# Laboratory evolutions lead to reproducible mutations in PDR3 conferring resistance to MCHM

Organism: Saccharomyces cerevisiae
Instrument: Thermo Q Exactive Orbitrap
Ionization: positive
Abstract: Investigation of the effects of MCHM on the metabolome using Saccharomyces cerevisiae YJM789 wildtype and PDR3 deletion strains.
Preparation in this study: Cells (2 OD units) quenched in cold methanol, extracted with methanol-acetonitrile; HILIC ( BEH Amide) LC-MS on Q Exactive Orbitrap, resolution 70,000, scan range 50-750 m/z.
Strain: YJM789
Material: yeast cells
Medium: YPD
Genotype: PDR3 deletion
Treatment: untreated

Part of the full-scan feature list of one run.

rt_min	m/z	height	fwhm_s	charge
0.09	155.118	5.6e4	6	-
0.09	144.988	5.3e4	5	-
0.10	614.483	5.8e4	7	-
0.10	106.040	5.6e4	7	-
0.14	391.341	6.0e4	4	-
0.14	430.280	5.7e4	4	-
0.16	501.376	6.2e4	4	-
0.17	709.515	2.8e5	6	-
0.17	680.481	2.1e5	2	-
0.18	415.212	2.0e6	2	1
0.18	267.180	1.6e6	2	-
0.18	305.136	1.5e6	2	-
0.18	296.243	1.4e6	2	-
0.18	437.194	7.7e5	2	-
0.18	146.060	3.5e5	3	-
0.18	453.168	3.5e5	3	-
0.18	338.342	3.3e5	2	-
0.18	389.251	2.7e5	2	-
0.18	228.196	2.0e5	5	-
0.20	298.223	9.8e5	3	-
0.20	282.191	6.5e5	2	-
0.20	123.092	4.9e5	2	-
0.20	326.254	4.9e5	4	-
0.20	310.223	4.3e5	2	-
0.20	384.296	4.3e5	5	-
0.20	498.328	3.8e5	4	-
0.20	586.380	3.8e5	3	-
0.20	542.354	3.6e5	3	-
0.20	298.186	2.6e5	4	-
0.20	89.060	2.2e5	4	-
0.20	410.275	2.1e5	4	-
0.20	454.301	1.9e5	4	-
0.21	139.087	2.0e6	2	-
0.21	197.129	1.7e6	2	-
0.21	153.102	1.5e6	2	-
0.21	167.082	1.5e6	2	-
0.21	328.233	1.5e6	6	1
0.21	166.087	1.4e6	3	-
0.21	270.191	9.4e5	3	-
0.21	240.144	9.3e5	3	-
